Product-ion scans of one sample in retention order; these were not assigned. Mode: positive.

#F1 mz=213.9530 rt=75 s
137.0014 (999), 146.0061 (544), 176.0090 (254), 106.9985 (185), 116.0052 (171), 177.0129 (140), 97.9940 (119), 134.9768 (105), 46.9503 (82), 101.0031 (65), 137.0727 (65), 113.1059 (63), 138.0029 (63), 178.0644 (61), 147.0068 (57), 135.0533 (48), 162.9670 (47), 197.1138 (47), 101.0645 (43)

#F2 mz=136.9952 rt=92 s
97.9937 (999), 106.9985 (781), 116.0048 (647), 99.9888 (150), 101.0009 (139), 107.9956 (139), 125.0119 (123), 123.0446 (93), 98.9985 (89), 106.8782 (87), 110.9928 (84), 134.9395 (83), 108.0190 (77), 98.0171 (76), 114.9887 (72), 109.0099 (70), 107.0923 (69), 120.0061 (64), 121.0637 (64), 134.9766 (62), 135.0528 (56), 110.0117 (54), 121.9697 (54), 118.9446 (53), 57.0639 (52), 105.9769 (50)

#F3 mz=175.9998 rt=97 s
106.9997 (999), 137.0002 (767), 146.0061 (584), 97.9937 (581), 116.0042 (412), 101.0022 (400), 98.9935 (186), 137.9982 (140), 138.9944 (121), 117.0029 (85), 156.9705 (81), 158.9723 (81), 143.9820 (80), 119.9539 (77), 147.0077 (77), 107.9951 (75), 139.0766 (74), 130.9880 (71), 116.0647 (67), 100.0751 (64), 125.0106 (64), 173.0804 (64), 110.9970 (63), 121.0002 (62), 83.0642 (60), 107.9549 (60), 89.9052 (59), 158.0152 (53), 130.0036 (51), 138.9545 (51), 158.0853 (48), 162.9769 (48)

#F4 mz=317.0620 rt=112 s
240.9884 (999), 162.9738 (962), 315.2227 (410), 180.9821 (345), 237.8793 (186), 209.8874 (128), 109.0204 (117), 257.1817 (113), 137.0004 (108), 273.9300 (108), 211.9684 (104), 219.1000 (102), 225.0908 (100), 258.9991 (97), 153.9566 (91), 198.9929 (91), 241.9992 (91), 278.8995 (91), 256.2665 (80), 192.1799 (78), 242.0287 (78), 243.8650 (78), 159.1155 (76), 297.1868 (76), 158.9619 (67)

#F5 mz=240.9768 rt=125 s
162.9736 (999), 164.9723 (133), 180.9856 (129), 163.9750 (124), 84.9008 (65), 97.9896 (61), 134.9847 (61), 113.0296 (59), 134.9512 (57), 133.0828 (54), 115.1340 (53), 184.9248 (51), 113.0571 (50), 162.9411 (50), 199.9738 (49), 167.9533 (48), 203.0556 (48), 229.0311 (45), 239.0993 (45), 141.1000 (44), 172.0165 (44), 156.0651 (43), 191.9729 (43), 202.9340 (43), 112.9577 (41), 163.0074 (41), 181.9898 (39)

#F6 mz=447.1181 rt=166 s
172.0321 (999), 214.9134 (799), 302.0851 (726), 429.1259 (673), 445.1524 (662), 300.0857 (652), 334.0844 (652), 159.0727 (599), 230.1225 (599), 427.1143 (599), 152.0364 (578), 189.0368 (568), 364.1732 (568), 192.0997 (547), 151.0533 (536), 269.7070 (526), 276.0847 (526), 279.2118 (526), 342.9766 (515), 433.2106 (515), 205.1142 (505), 285.0794 (505), 335.1020 (494), 406.6890 (494), 427.1842 (494), 166.0527 (463), 208.0116 (463), 350.1564 (463), 409.9665 (463), 213.0503 (452), 370.1984 (452), 152.9506 (442), 160.0430 (442), 251.0682 (442), 332.0851 (442), 338.1166 (442)

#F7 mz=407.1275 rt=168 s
294.0968 (999), 295.0999 (395), 247.1573 (337), 150.0536 (311), 392.2048 (225), 276.0883 (191), 156.1029 (170), 389.1315 (156), 114.0539 (143), 248.1647 (89), 390.1415 (65), 263.1037 (64), 258.0777 (63), 405.1625 (62), 359.1212 (59), 230.0780 (56), 229.9715 (53), 377.1284 (53), 180.0426 (50), 140.0710 (49), 108.0645 (48), 246.0785 (48), 310.1033 (48), 191.0844 (48), 317.1342 (47), 392.1090 (46), 128.0707 (44), 235.0605 (43), 244.9294 (43), 369.1106 (43), 122.0554 (43), 177.0696 (43), 208.2440 (43), 257.0410 (43), 232.0647 (42), 344.1402 (42)

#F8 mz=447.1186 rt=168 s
445.1147 (999), 285.0857 (909), 114.0559 (702), 445.1461 (638), 400.1854 (567), 253.1017 (477), 429.1269 (477), 445.1911 (464), 234.1095 (406), 161.0466 (386), 204.0267 (386), 250.1230 (386), 409.1689 (386), 430.2637 (380), 427.1799 (367), 341.0222 (361), 191.0556 (348), 316.1533 (348), 214.9133 (342), 316.0696 (335), 384.1267 (335), 142.0802 (329), 190.0509 (322), 283.0825 (322), 337.1268 (322), 195.1791 (316), 249.0886 (316), 272.0521 (316), 423.1544 (309), 426.9866 (309), 211.1258 (303), 341.1288 (303), 442.5092 (303), 166.0885 (290), 222.0020 (290), 288.1205 (290)

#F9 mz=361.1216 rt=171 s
178.0487 (999), 206.0777 (692), 218.1152 (633), 271.1244 (445), 343.1208 (445), 359.1985 (415), 249.0769 (411), 114.0552 (391), 317.1090 (381), 219.0965 (371), 248.0890 (341), 96.0628 (331), 316.0831 (321), 173.0806 (302), 199.0379 (292), 280.0841 (282), 286.0338 (277), 293.1149 (277), 315.0784 (277), 319.0550 (277), 344.1390 (277), 219.1256 (272), 333.1127 (272), 179.0572 (267), 330.1272 (267), 149.1062 (262), 155.0896 (257), 166.0811 (257), 276.0554 (257), 327.1537 (257)

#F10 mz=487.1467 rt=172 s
383.2325 (999), 470.2632 (426), 267.1485 (382), 460.2787 (372), 228.1214 (360), 185.0699 (339), 299.0646 (319), 365.2178 (263), 307.1799 (251), 281.1620 (236), 381.2509 (222), 349.2198 (220), 461.2796 (206), 342.1184 (193), 343.1261 (191), 229.1292 (183), 227.1154 (171), 268.1531 (166), 348.1412 (164), 471.2604 (160), 243.1134 (152), 386.2086 (148), 309.1889 (144), 302.0783 (138), 251.1630 (136), 363.2402 (134), 408.1394 (134), 293.1624 (132), 381.2152 (127), 470.3024 (127), 484.2772 (127), 180.1126 (123), 242.1339 (123), 259.1437 (123), 295.1790 (123), 371.2109 (123)

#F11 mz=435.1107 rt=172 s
124.0778 (999), 359.1424 (977), 433.1935 (965), 281.0673 (909), 152.0692 (865), 190.0517 (808), 399.1486 (763), 208.0576 (730), 303.0981 (707), 337.0990 (674), 330.1479 (662), 290.0597 (640), 135.0414 (629), 190.1067 (629), 193.0139 (606), 373.2682 (606), 416.7114 (606), 153.0530 (595), 114.0475 (584), 293.1031 (584), 315.0753 (584), 165.0859 (573), 205.0858 (573), 393.9598 (573), 277.1474 (561), 339.0739 (561), 311.0308 (550), 190.1299 (539), 220.0731 (539), 237.0985 (539), 301.0899 (539), 324.1269 (539), 400.1786 (539), 162.0509 (528), 197.1164 (528), 233.1364 (528)

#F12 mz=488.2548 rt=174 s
460.2807 (999), 383.2324 (781), 267.1465 (584), 268.1575 (488), 486.2937 (483), 299.0615 (402), 384.2293 (400), 470.2683 (366), 300.0672 (356), 468.2815 (340), 227.1155 (317), 307.1798 (306), 343.1193 (286), 282.1636 (273), 458.3024 (270), 386.2104 (254), 281.1608 (244), 305.1609 (244), 430.2418 (236), 308.1880 (221), 381.2493 (221), 241.1317 (215), 401.2399 (213), 215.1187 (208), 224.1332 (208), 370.2185 (205), 354.1749 (192), 211.1519 (189), 222.0910 (187), 251.1153 (179), 451.2787 (179), 295.1736 (174), 486.1375 (171), 372.1845 (166), 266.1466 (163), 339.0956 (163)

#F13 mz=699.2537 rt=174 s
361.1382 (999), 178.0463 (235), 362.1406 (182), 635.2399 (126), 697.2444 (122), 634.1770 (111), 391.1579 (109), 590.2465 (109), 408.1914 (107), 482.7534 (107), 385.1456 (105), 438.0538 (105), 507.1469 (105), 527.7161 (105), 293.1588 (103), 486.6616 (103), 573.6790 (103), 464.0658 (101), 282.2026 (99), 691.0314 (99), 149.0963 (97), 696.9240 (97), 243.9736 (93), 299.1487 (93), 338.0959 (93), 342.0632 (93), 389.2534 (93), 402.1426 (93), 453.3676 (93), 559.1985 (93), 267.1605 (91), 322.0868 (91), 337.1233 (91), 341.0517 (91), 342.1073 (91), 351.2260 (91)

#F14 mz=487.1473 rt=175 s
383.2329 (999), 299.0646 (866), 460.2807 (826), 268.1577 (641), 267.1493 (466), 300.0659 (464), 307.1833 (424), 228.1244 (402), 325.1888 (338), 442.2701 (330), 281.1624 (318), 470.2628 (318), 365.2245 (316), 458.3019 (316), 426.2721 (269), 485.2859 (259), 227.1189 (247), 384.2347 (247), 220.0751 (242), 223.1246 (237), 386.2079 (227), 199.0906 (212), 381.2541 (212), 185.0710 (210), 252.1252 (207), 343.1273 (207), 296.1858 (192), 337.1759 (190), 212.0911 (187), 380.2452 (185), 426.2378 (185), 269.1597 (183), 331.1793 (183), 412.2265 (180), 484.2780 (178), 197.0410 (175)

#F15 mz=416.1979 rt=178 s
303.0994 (999), 345.1911 (929), 344.1903 (848), 281.0271 (732), 398.4796 (732), 257.1203 (662), 324.9792 (662), 414.1873 (662), 316.1641 (639), 105.0733 (627), 235.1613 (627), 296.0829 (627), 340.1703 (616), 308.9936 (604), 232.0882 (592), 296.1206 (592), 384.6654 (592), 399.2029 (592), 413.2965 (592), 210.1468 (581), 346.0758 (581), 160.0884 (569), 229.0533 (569), 211.1404 (558), 247.1827 (558), 255.1176 (558), 152.9435 (546), 158.0224 (546), 170.1060 (534), 267.1151 (534), 304.0986 (534), 315.8174 (534), 341.1988 (534), 251.0903 (523), 298.2167 (523), 364.0669 (523)

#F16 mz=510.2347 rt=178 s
508.2782 (999), 321.1461 (232), 452.2161 (222), 395.1805 (212), 362.1543 (203), 508.3378 (173), 380.1558 (164), 381.1581 (160), 424.1838 (136), 396.1800 (131), 297.1214 (125), 291.1248 (119), 418.2320 (117), 422.2016 (117), 507.3149 (115), 391.1838 (113), 404.2247 (113), 450.4908 (111), 492.2679 (109), 241.1500 (107), 454.2113 (107), 366.1837 (105), 460.2753 (105), 465.2757 (105), 285.0683 (103), 337.1548 (103), 220.9655 (101), 276.1179 (101), 289.0673 (99), 299.1832 (99), 312.2028 (99), 415.1000 (99), 464.7006 (99), 494.7688 (99), 238.2169 (97), 445.1802 (97)

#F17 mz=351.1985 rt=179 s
257.1321 (999), 349.1833 (954), 303.1319 (887), 180.0656 (842), 240.1060 (786), 222.1445 (774), 229.1274 (774), 182.0806 (730), 193.0940 (719), 263.1391 (674), 218.0906 (640), 290.1443 (640), 304.0981 (629), 344.7148 (629), 125.0106 (617), 310.1175 (617), 266.1012 (606), 331.1391 (595), 276.1973 (584), 253.1348 (572), 277.1341 (572), 179.1440 (561), 292.2260 (561), 104.0659 (550), 239.9987 (539), 272.0687 (539), 280.0771 (539), 98.0881 (528), 161.0164 (528), 261.1028 (528), 111.0788 (517), 185.9220 (517), 94.0679 (505), 161.1022 (505), 242.1090 (505), 316.0650 (505)

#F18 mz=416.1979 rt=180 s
227.1674 (999), 156.0177 (960), 175.1075 (934), 365.1106 (869), 330.1690 (817), 413.2159 (817), 158.0602 (805), 391.1992 (805), 260.1099 (739), 397.1020 (739), 324.1596 (714), 328.0644 (714), 114.0587 (701), 279.0920 (701), 357.0833 (701), 386.2437 (675), 144.0822 (662), 151.9995 (662), 353.1362 (662), 173.0201 (648), 297.1761 (648), 412.2906 (648), 182.0671 (636), 260.1356 (636), 292.1510 (636), 345.1917 (636), 374.1488 (636), 413.2892 (636), 162.0533 (623), 136.0600 (610), 138.0668 (610), 220.0404 (610), 237.1950 (610), 264.0695 (610), 269.0732 (610), 205.1255 (597)

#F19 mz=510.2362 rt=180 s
508.2776 (999), 478.2307 (510), 321.1433 (326), 383.2107 (320), 479.2355 (294), 380.1577 (288), 492.2528 (274), 362.1461 (256), 395.1861 (242), 493.2381 (227), 433.2104 (224), 277.0853 (210), 465.1913 (207), 394.1696 (201), 474.2505 (192), 490.2798 (192), 382.1633 (178), 360.1850 (172), 491.2328 (172), 263.1131 (169), 180.0987 (166), 178.0906 (163), 255.0412 (163), 318.1639 (160), 352.1420 (160), 464.1728 (157), 131.0905 (154), 216.1156 (154), 273.1035 (154), 486.2093 (154), 265.1041 (151), 308.1055 (151), 310.0928 (151), 439.7087 (151), 453.1640 (151), 252.0656 (149)

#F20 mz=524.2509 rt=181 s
492.2456 (999), 506.2622 (395), 493.2492 (366), 409.1985 (358), 522.2566 (279), 391.1854 (226), 394.1751 (216), 474.2333 (171), 376.1604 (166), 396.1858 (157), 422.2018 (148), 466.2282 (135), 448.2568 (126), 291.1049 (117), 344.1669 (117), 249.1005 (113), 488.2470 (108), 252.0875 (105), 504.2886 (105), 507.2648 (105), 391.2568 (99), 335.1749 (98), 315.0961 (92), 335.1308 (91), 253.0884 (89), 395.1865 (89), 448.2190 (89), 203.1069 (88), 381.1878 (88), 434.2184 (88), 390.2357 (85), 436.2287 (85), 508.2753 (85), 268.1746 (83), 305.1644 (83), 368.1858 (83)

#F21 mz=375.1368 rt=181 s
257.1273 (999), 373.1740 (721), 373.2486 (573), 136.0353 (557), 159.0878 (491), 360.2154 (491), 206.0822 (475), 358.2030 (475), 317.0889 (467), 263.1162 (459), 275.1597 (442), 332.1286 (434), 240.1467 (426), 310.1666 (426), 281.1339 (417), 304.2299 (417), 275.1927 (409), 307.0411 (409), 330.2020 (409), 357.1812 (409), 202.1183 (393), 295.0861 (393), 315.1063 (393), 373.1866 (393), 223.1154 (385), 227.1105 (385), 162.9743 (376), 171.1015 (376), 188.1319 (376), 239.0685 (376), 290.0697 (376), 130.0810 (369), 275.2191 (369), 300.2822 (369), 353.1382 (369), 355.2094 (369)

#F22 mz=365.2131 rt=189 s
363.2192 (999), 303.1545 (655), 147.0764 (610), 133.0665 (557), 273.1494 (548), 289.1377 (539), 332.1899 (539), 281.1202 (477), 317.0986 (477), 319.1978 (477), 297.0833 (460), 221.1280 (451), 263.0096 (451), 185.1348 (442), 213.1285 (442), 346.2420 (442), 348.2139 (442), 175.1126 (433), 242.0994 (433), 250.1060 (433), 294.2841 (433), 339.2097 (433), 333.2354 (424), 340.2213 (424), 347.2290 (424), 231.1348 (415), 354.0996 (415), 203.1435 (407), 316.6735 (407), 320.1501 (407), 353.6691 (407), 356.0835 (407), 183.1265 (398), 263.7040 (398), 319.1562 (398), 332.2335 (398)

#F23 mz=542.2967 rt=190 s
540.2645 (999), 427.1840 (378), 539.2714 (364), 156.0190 (359), 498.2556 (359), 523.3361 (345), 511.7777 (336), 526.2886 (327), 344.1916 (322), 377.1303 (317), 397.2402 (317), 492.2353 (313), 522.2692 (313), 432.2334 (308), 467.2787 (299), 521.5076 (299), 523.2564 (294), 526.2448 (294), 539.1653 (294), 274.9615 (280), 220.1013 (275), 120.0454 (271), 151.0759 (271), 418.9320 (271), 504.1325 (271), 429.1936 (266), 507.8236 (266), 218.1963 (261), 259.1575 (261), 110.0346 (257), 514.3110 (257), 515.2277 (257), 497.6766 (252), 298.7012 (247), 333.1291 (247), 388.4135 (247)

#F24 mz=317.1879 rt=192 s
213.1422 (999), 248.1048 (971), 315.2244 (943), 105.0684 (803), 162.9723 (775), 119.0272 (737), 198.1262 (700), 121.0649 (616), 140.0316 (616), 134.9789 (570), 240.1128 (570), 240.9869 (551), 252.1163 (551), 269.1550 (541), 197.0661 (532), 188.0746 (514), 236.0503 (504), 303.1479 (504), 140.9888 (495), 280.1437 (495), 290.1816 (495), 276.1080 (485), 299.1006 (476), 215.1148 (467), 257.1496 (458), 301.1450 (458), 239.0623 (448), 261.3247 (448), 117.0682 (439), 154.0553 (439), 158.1104 (439), 185.0276 (439), 273.0675 (439), 112.1385 (429), 177.1333 (429), 209.1152 (429)

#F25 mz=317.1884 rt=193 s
162.9728 (999), 315.2275 (840), 159.1027 (616), 158.1503 (607), 142.0826 (588), 158.1027 (570), 252.1603 (560), 197.0966 (532), 249.1199 (532), 261.0918 (532), 276.1408 (523), 224.1063 (513), 315.1349 (513), 211.1315 (495), 300.0820 (495), 167.0697 (486), 204.0836 (486), 152.0020 (476), 162.0903 (476), 164.0481 (476), 208.0660 (476), 280.2468 (476), 193.0994 (467), 256.0974 (467), 272.9916 (457), 105.0712 (448), 239.1265 (439), 259.1382 (439), 278.1319 (439), 315.1851 (430), 201.1150 (420), 219.1173 (411), 283.2163 (411), 103.0573 (401), 145.0968 (401), 287.1720 (401)

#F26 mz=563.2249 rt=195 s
527.2636 (999), 448.2799 (807), 343.1313 (720), 561.3018 (711), 543.2766 (596), 109.0663 (576), 205.1312 (567), 195.1096 (557), 450.3216 (557), 504.2422 (557), 484.3549 (548), 494.1940 (548), 220.1703 (538), 152.0683 (528), 287.0136 (528), 397.1774 (528), 329.2370 (519), 519.2786 (519), 221.1488 (509), 248.1002 (509), 370.0260 (509), 239.1822 (500), 456.2789 (500), 197.1078 (490), 220.1054 (490), 392.2667 (490), 413.0992 (490), 452.1817 (490), 167.0877 (480), 185.9789 (480), 253.1897 (471), 338.0885 (471), 516.2672 (471), 530.1187 (471), 348.1520 (461), 134.0625 (451)

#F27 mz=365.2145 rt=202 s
363.2135 (999), 332.1858 (602), 257.1591 (566), 363.1700 (536), 147.1176 (518), 333.1849 (506), 324.1545 (469), 201.1151 (391), 181.1259 (373), 219.1028 (361), 345.6983 (361), 141.0243 (349), 171.1041 (349), 275.2006 (349), 327.6538 (349), 163.0124 (343), 90.9214 (337), 277.2202 (337), 265.1330 (331), 295.0872 (331), 325.1266 (325), 331.9944 (319), 137.0608 (313), 339.1470 (313), 112.9915 (307), 151.1029 (307), 177.0882 (307), 166.0783 (301), 229.1575 (301), 233.1545 (301), 255.1017 (295), 270.1159 (295), 303.2310 (295), 317.1096 (295), 251.0714 (289), 347.1804 (289)

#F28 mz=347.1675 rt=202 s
329.1721 (999), 271.0913 (981), 157.0989 (928), 160.9179 (892), 314.1961 (892), 312.6987 (874), 183.0718 (856), 149.0939 (839), 155.1440 (839), 193.0857 (839), 195.0096 (839), 255.1209 (839), 281.1873 (839), 256.0147 (821), 286.1311 (821), 137.1318 (803), 208.0920 (785), 233.0663 (785), 244.1415 (785), 266.0200 (785), 266.1044 (785), 298.1788 (785), 277.1373 (768), 307.0585 (768), 183.1779 (749), 261.1092 (749), 290.1815 (749), 117.0725 (732), 172.0739 (732), 237.1461 (732), 289.0909 (714), 249.1044 (696), 261.0834 (696), 295.1522 (696), 184.1110 (678), 215.1411 (678)

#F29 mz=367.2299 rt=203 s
365.2290 (999), 365.1410 (96), 364.2158 (93), 217.2066 (91), 291.1923 (87), 331.1887 (84), 245.0875 (83), 143.0873 (79), 333.2019 (79), 166.8690 (77), 313.1596 (77), 243.1100 (76), 164.0827 (72), 345.9348 (72), 205.0855 (71), 175.0705 (68), 297.0765 (68), 319.6696 (68), 336.8745 (68), 260.0552 (67), 300.2716 (67), 333.2402 (67), 114.0559 (66), 338.1761 (66), 183.9435 (64), 211.1498 (64), 111.0850 (63), 304.1429 (63), 307.1950 (62), 133.9150 (59), 159.1077 (59), 213.1402 (59), 193.9049 (58), 199.1105 (58), 199.1470 (58), 227.0293 (58)

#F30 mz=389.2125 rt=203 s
291.1948 (999), 245.0999 (626), 211.1084 (615), 218.1168 (571), 296.1339 (560), 298.1751 (560), 271.1759 (549), 155.1166 (538), 163.0682 (538), 163.1114 (538), 335.1600 (527), 217.7760 (516), 330.1763 (516), 126.9336 (505), 161.1324 (505), 259.0728 (505), 259.2375 (505), 227.1583 (494), 265.2089 (494), 277.2133 (494), 311.1133 (494), 331.1969 (494), 105.0732 (483), 145.0992 (483), 313.1702 (483), 315.1243 (483), 320.1180 (483), 365.2294 (483), 371.2288 (483), 277.1072 (472), 341.2058 (472), 357.1583 (472), 387.2422 (472), 171.0961 (450), 230.9608 (450), 233.0813 (450)

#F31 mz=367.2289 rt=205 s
365.2298 (999), 333.1957 (224), 289.1773 (185), 189.1021 (182), 168.1467 (176), 146.1006 (165), 191.0309 (157), 341.7061 (157), 175.1522 (154), 230.0530 (151), 162.0862 (146), 247.1276 (146), 300.1028 (146), 307.1983 (143), 296.1730 (140), 137.1004 (134), 149.0598 (134), 351.2557 (134), 95.0859 (132), 291.1959 (132), 294.1682 (132), 305.2129 (132), 310.2295 (132), 157.1059 (129), 216.8784 (129), 221.1133 (129), 245.0689 (129), 120.0890 (126), 159.0726 (126), 238.1884 (126), 287.1417 (126), 169.0873 (123), 175.1285 (123), 180.9811 (123), 325.1907 (123), 140.8966 (120)

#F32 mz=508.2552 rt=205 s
506.2670 (999), 392.1955 (518), 149.0598 (386), 353.2203 (377), 477.2487 (368), 491.2627 (353), 242.1181 (349), 374.2412 (349), 249.0975 (320), 474.2233 (316), 393.1920 (311), 506.3452 (297), 476.2465 (292), 333.1619 (283), 285.1436 (273), 454.5504 (269), 53.0030 (264), 334.1808 (259), 391.1924 (259), 458.2364 (259), 467.1445 (254), 468.1731 (254), 420.2528 (250), 451.2562 (250), 489.2507 (250), 177.0987 (245), 384.1774 (245), 399.0913 (245), 462.2804 (245), 486.7404 (245), 224.1331 (240), 334.2645 (240), 95.0510 (231), 323.1984 (231), 467.7254 (231), 339.1476 (226)

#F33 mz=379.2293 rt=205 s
377.2075 (999), 343.2492 (631), 360.6912 (610), 222.1176 (600), 300.2770 (600), 147.0523 (589), 189.1267 (568), 354.1747 (568), 180.1415 (557), 321.0874 (557), 230.1496 (547), 237.0694 (537), 109.0993 (526), 260.7972 (526), 305.1920 (526), 221.1488 (515), 296.1067 (505), 333.1048 (494), 112.0752 (484), 148.0822 (484), 262.9614 (484), 275.1430 (484), 277.7007 (484), 131.0836 (473), 228.0201 (473), 275.2090 (473), 109.0244 (463), 214.0448 (463), 343.1644 (463), 159.1178 (442), 350.6815 (442), 230.0741 (431), 338.1470 (431), 365.0889 (421), 249.0509 (410), 293.1178 (410)

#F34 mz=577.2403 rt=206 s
248.0908 (999), 166.0865 (776), 406.2573 (630), 464.2160 (601), 135.0435 (583), 541.2907 (545), 138.0898 (392), 276.1913 (370), 542.2847 (336), 134.0594 (321), 575.2557 (321), 428.2316 (277), 430.2573 (277), 153.0565 (267), 527.2886 (229), 508.2826 (219), 161.1301 (216), 109.0986 (212), 109.0661 (204), 167.0899 (199), 126.0519 (197), 375.1776 (180), 397.1743 (177), 382.1459 (173), 528.2819 (173), 249.0972 (170), 279.1311 (170), 166.1279 (163), 188.0638 (163), 294.2037 (161), 565.5289 (158), 358.1938 (156), 575.3043 (156), 247.1091 (153), 468.1696 (151), 270.0767 (148)

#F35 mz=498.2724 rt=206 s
468.2841 (999), 440.2921 (457), 469.2892 (279), 427.2732 (274), 426.2762 (265), 454.2833 (262), 223.1213 (260), 411.0972 (240), 420.2661 (240), 292.1812 (229), 352.1957 (220), 351.2076 (217), 369.1960 (214), 422.2824 (212), 267.1913 (209), 316.1586 (209), 306.1891 (195), 266.1565 (192), 267.1463 (189), 324.2101 (189), 339.2379 (189), 308.2140 (186), 464.2461 (186), 398.1937 (183), 474.2951 (183), 418.2443 (181), 340.0823 (172), 381.0208 (172), 291.1384 (169), 431.8946 (169), 142.0875 (164), 235.0668 (164), 363.2245 (164), 376.2384 (164), 73.0319 (161), 175.0286 (161)

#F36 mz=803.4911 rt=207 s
478.2934 (999), 326.2420 (409), 479.2926 (214), 327.2447 (193), 185.1638 (133), 213.1601 (122), 266.1777 (105), 498.2988 (98), 527.2547 (91), 573.2123 (88), 605.2519 (88), 277.1474 (86), 328.2161 (86), 384.1388 (86), 273.1761 (85), 333.1996 (85), 591.3835 (83), 795.3953 (83), 331.1720 (81), 502.1757 (81), 219.1323 (79), 468.1520 (79), 314.1010 (78), 754.4423 (78), 767.8388 (78), 348.0557 (76), 451.2980 (76), 637.7606 (76), 448.2339 (74), 464.1389 (74), 628.2424 (74), 140.0311 (72), 187.1642 (72), 400.1738 (72), 534.3384 (72), 768.4180 (71)

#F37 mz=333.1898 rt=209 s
331.1877 (999), 253.1417 (159), 275.2018 (67), 297.1202 (49), 267.1405 (34), 179.9665 (32), 277.1572 (32), 331.0761 (32), 302.1322 (31), 107.0882 (28), 183.0056 (28), 258.1373 (28), 296.1719 (28), 191.1438 (28), 201.9995 (28), 210.8109 (27), 250.0350 (27), 310.9346 (27), 133.0667 (27), 133.0988 (27), 232.1073 (27), 235.0332 (27), 171.0781 (26), 173.0883 (26), 197.9666 (26), 201.1644 (26), 242.1183 (26), 246.1575 (26), 288.1241 (26), 213.1288 (26), 253.1949 (26), 279.2298 (26), 272.8833 (25), 273.1793 (25), 280.1471 (25), 188.9189 (25)

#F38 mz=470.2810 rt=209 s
365.2597 (999), 442.3050 (794), 311.2104 (403), 229.1305 (346), 366.2617 (303), 452.2908 (264), 443.3126 (261), 213.1078 (169), 369.2497 (166), 215.1207 (158), 316.1689 (158), 175.0899 (152), 312.2150 (152), 367.2637 (145), 440.2825 (143), 281.1639 (141), 441.2815 (139), 451.2682 (135), 239.1485 (133), 164.1212 (131), 227.1190 (131), 395.2125 (126), 380.1045 (118), 276.1146 (110), 161.0618 (107), 176.1007 (105), 324.2155 (105), 298.1651 (103), 200.0958 (99), 273.1859 (99), 450.2891 (99), 176.1441 (97), 268.1862 (97), 351.2502 (97), 422.2954 (97), 424.2875 (97)

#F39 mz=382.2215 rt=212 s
318.2400 (999), 148.0734 (648), 260.1962 (313), 319.2467 (306), 379.2422 (245), 331.6899 (206), 380.2529 (193), 121.0987 (177), 303.1340 (177), 107.0902 (174), 221.0808 (174), 379.2722 (174), 163.1039 (164), 276.1914 (164), 325.1908 (164), 261.2217 (155), 361.2396 (155), 213.0739 (151), 137.1074 (148), 178.9948 (148), 339.2239 (148), 365.1080 (148), 219.1410 (145), 280.1936 (145), 379.9919 (145), 346.1757 (142), 365.1957 (142), 257.0889 (139), 304.0043 (139), 307.1003 (139), 156.1595 (135), 307.1492 (135), 364.1656 (135), 243.1226 (132), 247.1326 (132), 369.1691 (132)

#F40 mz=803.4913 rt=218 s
326.2429 (999), 478.2879 (665), 479.2927 (320), 326.2862 (246), 327.2425 (200), 213.1623 (163), 762.3500 (129), 594.0236 (127), 311.2082 (115), 639.6009 (115), 132.8302 (113), 210.2188 (113), 734.2551 (113), 220.1319 (110), 595.7126 (110), 694.1840 (110), 237.1497 (108), 263.0937 (108), 379.1039 (108), 394.2755 (108), 472.2685 (108), 534.3886 (106), 461.0097 (104), 579.3746 (104), 621.7443 (104), 272.0718 (101), 367.1795 (101), 511.2962 (101), 628.2917 (101), 672.2797 (101), 769.2837 (101), 789.6185 (101), 790.3848 (101), 249.1514 (99), 266.1725 (99), 508.2318 (99)

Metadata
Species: Cyanobacteria
Mass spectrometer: maXis
Preparation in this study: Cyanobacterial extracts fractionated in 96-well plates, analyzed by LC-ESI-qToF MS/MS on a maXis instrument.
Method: LC-ESI-qToF MS/MS, maXis
Title: Cyanobacteria
Repository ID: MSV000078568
